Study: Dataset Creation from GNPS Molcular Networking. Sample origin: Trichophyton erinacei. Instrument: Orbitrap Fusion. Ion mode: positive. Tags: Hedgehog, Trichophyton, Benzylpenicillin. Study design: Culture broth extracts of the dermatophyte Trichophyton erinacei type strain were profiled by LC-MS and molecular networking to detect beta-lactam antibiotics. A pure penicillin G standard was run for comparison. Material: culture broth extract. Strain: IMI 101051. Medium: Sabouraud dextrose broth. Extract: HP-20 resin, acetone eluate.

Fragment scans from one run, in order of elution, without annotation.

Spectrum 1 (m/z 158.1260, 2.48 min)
140.079 ... 999
85.077 ... 364
57.965 ... 248
101.088 ... 145
81.995 ... 90
141.122 ... 85
112.120 ... 45
84.066 ... 41
83.039 ... 32

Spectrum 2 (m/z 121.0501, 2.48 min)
93.057 ... 999
103.015 ... 116
90.977 ... 107
105.078 ... 37
91.995 ... 31

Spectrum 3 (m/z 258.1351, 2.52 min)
212.135 ... 999
210.120 ... 849
231.119 ... 554
96.999 ... 235
143.072 ... 211
203.095 ... 209
182.138 ... 125
164.113 ... 115
175.067 ... 111
120.071 ... 96
112.074 ... 87
210.889 ... 69
84.108 ... 67
213.135 ... 66
230.094 ... 65
202.010 ... 62
130.049 ... 61
184.012 ... 61
154.064 ... 43
86.062 ... 42
231.819 ... 39
214.067 ... 38
194.085 ... 36
240.093 ... 35
166.063 ... 33
156.108 ... 30
157.117 ... 28
186.139 ... 27
168.057 ... 21
80.990 ... 20

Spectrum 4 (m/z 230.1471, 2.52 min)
212.095 ... 999
86.108 ... 702
170.157 ... 460
110.134 ... 277
128.090 ... 254
194.057 ... 247
152.115 ... 237
186.102 ... 156
153.037 ... 151
174.069 ... 123
184.178 ... 105
127.116 ... 98
84.047 ... 96
122.050 ... 95
88.114 ... 91
99.025 ... 89
183.047 ... 87
213.047 ... 86
140.075 ... 76
84.997 ... 62
126.121 ... 61
112.956 ... 61
155.966 ... 59
202.248 ... 51
82.978 ... 51
144.009 ... 49
120.103 ... 46
96.104 ... 45
200.120 ... 45
148.067 ... 45
166.113 ... 42
146.087 ... 42
154.153 ... 39
194.884 ... 39
115.105 ... 36
124.104 ... 35

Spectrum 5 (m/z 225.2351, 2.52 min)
197.179 ... 999
141.102 ... 245
169.158 ... 223
113.077 ... 146
198.181 ... 119
112.129 ... 72
85.059 ... 63
180.129 ... 31
152.157 ... 25
170.133 ... 21

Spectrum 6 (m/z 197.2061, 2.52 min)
152.056 ... 999
112.108 ... 455
84.051 ... 305
86.062 ... 283
179.997 ... 136
141.167 ... 111
85.062 ... 110
153.079 ... 90
169.124 ... 68
113.002 ... 34
129.097 ... 34
179.123 ... 28
181.137 ... 28
67.015 ... 24

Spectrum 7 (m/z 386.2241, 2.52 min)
320.142 ... 999
350.201 ... 546
368.226 ... 447
321.125 ... 199
242.190 ... 116
369.206 ... 76
223.097 ... 75
351.176 ... 75
332.207 ... 69
377.886 ... 33
367.304 ... 30
338.215 ... 22

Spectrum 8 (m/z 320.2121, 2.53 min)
225.147 ... 999
197.173 ... 209
226.075 ... 145
303.172 ... 123
207.127 ... 73
169.001 ... 43
141.111 ... 43
304.167 ... 42
113.099 ... 41
195.187 ... 37
235.211 ... 29
223.158 ... 24

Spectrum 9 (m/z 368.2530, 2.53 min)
350.157 ... 999
320.198 ... 689
332.147 ... 293
223.168 ... 277
351.227 ... 134
321.187 ... 86
333.118 ... 69
284.103 ... 42
195.057 ... 39
268.181 ... 29
224.012 ... 26
183.135 ... 21
225.221 ... 20

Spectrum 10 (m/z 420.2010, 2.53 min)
354.145 ... 999
402.157 ... 513
384.163 ... 373
355.158 ... 120
350.138 ... 106
276.167 ... 105
385.137 ... 71
257.192 ... 61
403.161 ... 61
366.180 ... 54
234.119 ... 36
411.404 ... 23
401.154 ... 22
351.136 ... 22

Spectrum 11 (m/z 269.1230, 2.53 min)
251.170 ... 999
155.140 ... 616
115.083 ... 585
126.983 ... 173
212.130 ... 133
251.990 ... 126
172.090 ... 93
182.110 ... 48
139.081 ... 28
155.941 ... 25

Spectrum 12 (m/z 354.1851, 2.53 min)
259.168 ... 999
337.118 ... 226
231.160 ... 120
260.175 ... 85
207.259 ... 57
235.016 ... 27
203.142 ... 26
279.218 ... 21

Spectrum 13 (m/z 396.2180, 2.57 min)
322.168 ... 999
378.203 ... 502
211.187 ... 479
379.153 ... 455
306.182 ... 315
360.197 ... 312
336.184 ... 275
369.167 ... 241
323.176 ... 220
348.221 ... 151
366.159 ... 126
361.175 ... 111
377.149 ... 110
368.254 ... 106
186.147 ... 95
308.172 ... 95
183.110 ... 93
253.172 ... 91
238.180 ... 85
305.018 ... 82
307.199 ... 70
367.184 ... 67
351.198 ... 66
256.190 ... 64
254.158 ... 58
349.182 ... 56
380.171 ... 56
347.233 ... 53
251.162 ... 49
277.112 ... 49
337.103 ... 46
188.033 ... 45
283.180 ... 44
350.204 ... 43
353.226 ... 41
332.179 ... 39

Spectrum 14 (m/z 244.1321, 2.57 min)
155.031 ... 999
127.146 ... 462
226.120 ... 323
227.067 ... 287
169.056 ... 228
141.097 ... 121
156.161 ... 110
131.934 ... 71
147.154 ... 71
86.030 ... 64
131.111 ... 39
198.129 ... 31
215.116 ... 29
191.843 ... 28
225.048 ... 28
199.171 ... 22

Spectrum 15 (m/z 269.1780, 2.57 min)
251.129 ... 999
155.116 ... 733
115.123 ... 476
127.091 ... 241
212.145 ... 139
252.067 ... 122
97.022 ... 39
172.133 ... 37
182.116 ... 31
156.002 ... 26

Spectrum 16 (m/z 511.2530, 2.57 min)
494.135 ... 999
493.172 ... 940
492.187 ... 614
447.210 ... 562
444.160 ... 341
396.227 ... 255
445.281 ... 237
501.983 ... 230
473.924 ... 228
482.038 ... 196
448.296 ... 161
483.306 ... 154
486.822 ... 153
378.260 ... 151
475.097 ... 146
476.145 ... 145
451.109 ... 128
458.122 ... 123
468.258 ... 111
464.173 ... 110
431.156 ... 108
254.200 ... 102
392.817 ... 83
430.188 ... 81
397.059 ... 71
495.048 ... 68
379.381 ... 67
234.017 ... 66
394.961 ... 65
419.381 ... 65
453.282 ... 64
411.011 ... 63
280.812 ... 58
437.269 ... 57
446.251 ... 57
480.320 ... 57

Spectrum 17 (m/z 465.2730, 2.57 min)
269.139 ... 999
212.141 ... 549
448.066 ... 191
430.200 ... 176
380.165 ... 151
270.109 ... 135
213.181 ... 91
351.147 ... 59
447.212 ... 58
352.247 ... 43
432.300 ... 39
251.112 ... 34
362.069 ... 29
341.135 ... 26
456.678 ... 24
154.984 ... 23
429.162 ... 23
254.142 ... 22
240.986 ... 21

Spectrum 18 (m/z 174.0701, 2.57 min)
147.121 ... 999
146.058 ... 373
131.978 ... 293
107.091 ... 276
145.053 ... 123
80.981 ... 69
156.049 ... 66
96.004 ... 58
119.097 ... 49
105.081 ... 42
133.175 ... 37
77.035 ... 24
129.969 ... 23
57.946 ... 23
91.039 ... 22

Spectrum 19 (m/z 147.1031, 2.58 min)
81.040 ... 999
105.022 ... 281
120.070 ... 168
106.071 ... 97
128.893 ... 70
130.016 ... 67
133.030 ... 66
131.121 ... 57
132.103 ... 51

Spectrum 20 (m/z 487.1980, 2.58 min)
451.210 ... 999
421.203 ... 741
469.188 ... 259
468.192 ... 224
433.144 ... 160
450.346 ... 131
470.120 ... 87
420.176 ... 73
422.247 ... 62
343.175 ... 58
315.120 ... 55
301.181 ... 41
445.198 ... 32
373.138 ... 27
459.302 ... 27
452.156 ... 26
340.159 ... 26
456.098 ... 24
372.246 ... 23
251.152 ... 23
465.178 ... 22
353.281 ... 22
359.148 ... 21
371.207 ... 21
477.518 ... 21

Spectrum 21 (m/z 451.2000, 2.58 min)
433.191 ... 999
434.164 ... 349
279.137 ... 188
336.163 ... 130
251.073 ... 89
432.414 ... 47
280.266 ... 46
261.141 ... 43
265.146 ... 34
353.078 ... 33
318.015 ... 33
237.167 ... 29
336.984 ... 28
406.096 ... 21
291.325 ... 20

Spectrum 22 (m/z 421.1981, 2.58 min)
249.074 ... 999
306.084 ... 791
221.147 ... 642
403.178 ... 426
235.111 ... 262
350.177 ... 209
322.038 ... 182
228.048 ... 162
207.077 ... 153
222.036 ... 152
187.017 ... 124
291.244 ... 123
172.909 ... 108
353.067 ... 99
404.379 ... 90
249.993 ... 86
261.003 ... 83
325.041 ... 79
307.990 ... 77
307.261 ... 75
277.992 ... 74
188.125 ... 70
355.411 ... 70
399.959 ... 64
275.277 ... 64
236.081 ... 60
375.101 ... 54
322.953 ... 49
351.281 ... 47
170.966 ... 45
292.199 ... 41
247.946 ... 40
289.103 ... 38
347.110 ... 33
290.242 ... 32
141.059 ... 30

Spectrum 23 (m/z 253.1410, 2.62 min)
210.125 ... 999
225.182 ... 831
182.166 ... 766
211.160 ... 488
236.179 ... 396
138.079 ... 331
183.162 ... 155
226.177 ... 133
194.091 ... 115
112.076 ... 61
212.152 ... 61
235.100 ... 40
237.078 ... 39
165.176 ... 38
97.124 ... 34
113.069 ... 31
114.029 ... 28
155.025 ... 28
95.964 ... 23
193.133 ... 22
224.137 ... 21

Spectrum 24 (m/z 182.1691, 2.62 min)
165.138 ... 999
166.109 ... 849
70.026 ... 504
98.049 ... 366
97.122 ... 335
138.104 ... 295
87.110 ... 213
71.104 ... 108
108.893 ... 61
137.063 ... 39
127.023 ... 28
141.175 ... 24

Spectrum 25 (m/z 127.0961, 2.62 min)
99.089 ... 999
82.040 ... 376
70.086 ... 142
98.033 ... 90
100.132 ... 30

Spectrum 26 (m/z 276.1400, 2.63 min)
258.170 ... 999
230.102 ... 340
248.183 ... 322
132.091 ... 141
259.083 ... 77
144.144 ... 46
231.073 ... 33
86.007 ... 31
249.151 ... 24
247.229 ... 24

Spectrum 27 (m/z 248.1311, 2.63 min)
230.085 ... 999
144.060 ... 197
88.080 ... 117
230.943 ... 104
219.119 ... 74
162.049 ... 59
203.037 ... 57
136.000 ... 55
202.060 ... 55
132.139 ... 41
86.094 ... 39
160.071 ... 37
186.001 ... 34
220.077 ... 31
163.114 ... 25
216.155 ... 25
192.028 ... 23
122.109 ... 23
188.143 ... 22
203.993 ... 21
201.161 ... 21
117.129 ... 21

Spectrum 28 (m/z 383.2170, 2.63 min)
286.120 ... 999
173.077 ... 139
287.110 ... 132
268.135 ... 99
171.031 ... 76
211.128 ... 64
296.168 ... 51
116.112 ... 43
280.152 ... 36
142.033 ... 33
285.160 ... 24

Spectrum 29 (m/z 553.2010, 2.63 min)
383.191 ... 999
438.213 ... 183
384.095 ... 118
286.146 ... 67
456.237 ... 58
382.236 ... 42
439.034 ... 41
535.180 ... 39
268.118 ... 33
440.121 ... 26
381.142 ... 24
171.065 ... 20
517.185 ... 20

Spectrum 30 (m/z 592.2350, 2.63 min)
574.243 ... 999
495.195 ... 795
564.207 ... 784
535.275 ... 429
575.241 ... 406
382.148 ... 256
228.067 ... 195
354.176 ... 183
496.253 ... 177
536.142 ... 171
422.181 ... 163
477.287 ... 161
479.086 ... 141
325.166 ... 100
565.115 ... 89
548.357 ... 85
432.166 ... 75
268.155 ... 74
546.176 ... 73
490.252 ... 59
200.105 ... 51
566.405 ... 51
383.148 ... 47
563.318 ... 45
517.030 ... 42
478.037 ... 40
308.210 ... 38
355.203 ... 37
496.975 ... 37
576.089 ... 35
393.269 ... 34
337.097 ... 34
505.015 ... 34
269.063 ... 33
556.098 ... 33
489.352 ... 33

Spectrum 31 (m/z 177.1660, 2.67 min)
120.134 ... 999
160.020 ... 121
121.121 ... 86
148.120 ... 69
102.889 ... 57
135.024 ... 55
92.924 ... 46
168.933 ... 28
137.912 ... 26
116.903 ... 26
152.922 ... 25
122.131 ... 24
145.051 ... 22

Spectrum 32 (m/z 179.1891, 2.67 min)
70.025 ... 999
151.092 ... 958
81.922 ... 757
161.164 ... 429
133.909 ... 326
97.910 ... 251
120.893 ... 232
161.921 ... 229
124.132 ... 158
108.004 ... 157
150.086 ... 140
112.021 ... 136
121.907 ... 127
153.040 ... 108

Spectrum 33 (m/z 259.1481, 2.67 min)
231.199 ... 999
212.098 ... 707
210.172 ... 629
203.107 ... 369
120.090 ... 193
175.156 ... 188
97.029 ... 175
130.115 ... 161
142.960 ... 124
213.127 ... 110
211.134 ... 103
241.168 ... 102
84.058 ... 96
164.074 ... 86
112.066 ... 79
182.192 ... 74
214.066 ... 74
232.226 ... 66
157.097 ... 59
184.117 ... 52
230.148 ... 51
86.118 ... 51
202.148 ... 43
240.185 ... 40
186.140 ... 35
194.102 ... 35
156.057 ... 33
165.996 ... 25
91.005 ... 25
204.105 ... 24
154.066 ... 22

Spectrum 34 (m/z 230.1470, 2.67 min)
212.142 ... 999
98.090 ... 610
170.133 ... 444
110.088 ... 261
152.174 ... 209
128.162 ... 208
213.100 ... 169
88.065 ... 140
186.162 ... 138
182.115 ... 125
153.112 ... 117
127.043 ... 111
84.036 ... 93
202.161 ... 90
97.001 ... 89
183.061 ... 88
148.104 ... 88
184.094 ... 84
112.154 ... 74
201.052 ... 70
214.026 ... 68
84.973 ... 66
140.128 ... 65
174.070 ... 65
126.049 ... 64
162.023 ... 58
155.991 ... 56
87.018 ... 54
158.062 ... 53
138.157 ... 53
145.864 ... 49
200.037 ... 47
143.985 ... 45
99.091 ... 40
187.144 ... 39
112.926 ... 38

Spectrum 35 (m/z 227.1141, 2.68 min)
199.091 ... 999
179.100 ... 968
125.087 ... 764
153.063 ... 553
198.175 ... 306
182.083 ... 214
180.057 ... 213
115.101 ... 182
200.073 ... 164
210.047 ... 129
151.133 ... 70
142.058 ... 54
126.053 ... 51
181.112 ... 46
170.093 ... 46
141.092 ... 40
183.017 ... 35
113.064 ... 32
136.054 ... 32
154.086 ... 29
197.214 ... 29
74.990 ... 26
85.070 ... 25
208.093 ... 24
87.086 ... 24
127.115 ... 23
84.040 ... 20

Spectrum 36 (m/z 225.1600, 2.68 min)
197.208 ... 999
141.135 ... 303
169.009 ... 181
84.014 ... 118
113.060 ... 107
198.191 ... 89
86.097 ... 86
112.063 ... 72
85.038 ... 53
180.182 ... 36
207.096 ... 22
142.134 ... 21

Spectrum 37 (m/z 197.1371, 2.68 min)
152.130 ... 999
178.092 ... 556
112.119 ... 515
86.062 ... 459
169.093 ... 397
171.106 ... 359
180.137 ... 355
84.007 ... 345
179.014 ... 194
141.002 ... 126
153.029 ... 109
84.999 ... 92
129.053 ... 83
113.129 ... 65
167.985 ... 64
130.092 ... 63
96.077 ... 52
98.107 ... 47
69.958 ... 47
169.971 ... 44
151.089 ... 44
165.970 ... 34
97.035 ... 27
67.028 ... 26
99.018 ... 26
150.071 ... 23
143.158 ... 23
137.016 ... 21
122.931 ... 21

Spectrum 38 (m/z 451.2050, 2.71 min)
433.198 ... 999
423.246 ... 788
380.158 ... 336
354.154 ... 313
434.181 ... 309
424.199 ... 271
406.230 ... 256
364.091 ... 224
309.191 ... 214
283.088 ... 133
336.114 ... 96
226.121 ... 96
355.121 ... 85
381.079 ... 59
365.091 ... 56
382.129 ... 53
394.280 ... 50
255.109 ... 50
310.147 ... 50
378.315 ... 48
407.180 ... 48
284.036 ... 43
252.049 ... 37
268.069 ... 35
405.095 ... 34
422.174 ... 31
393.163 ... 26
337.132 ... 25
198.129 ... 25
186.173 ... 24
432.524 ... 24
366.200 ... 24
208.008 ... 23
408.116 ... 23
395.323 ... 20

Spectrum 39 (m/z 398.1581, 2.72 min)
283.142 ... 999
380.179 ... 194
255.166 ... 158
226.155 ... 147
212.115 ... 108
284.061 ... 72
173.024 ... 60
155.043 ... 39
301.039 ... 31
244.142 ... 30
228.044 ... 25

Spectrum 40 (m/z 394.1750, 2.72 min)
366.195 ... 999
226.081 ... 341
376.210 ... 273
367.216 ... 159
307.076 ... 100
252.051 ... 71
297.199 ... 69
269.264 ... 60
377.146 ... 54
365.180 ... 46
222.203 ... 45
169.059 ... 40
141.129 ... 37
298.108 ... 37
181.170 ... 35
323.175 ... 34
337.911 ... 31
195.050 ... 29
349.136 ... 28
333.123 ... 25
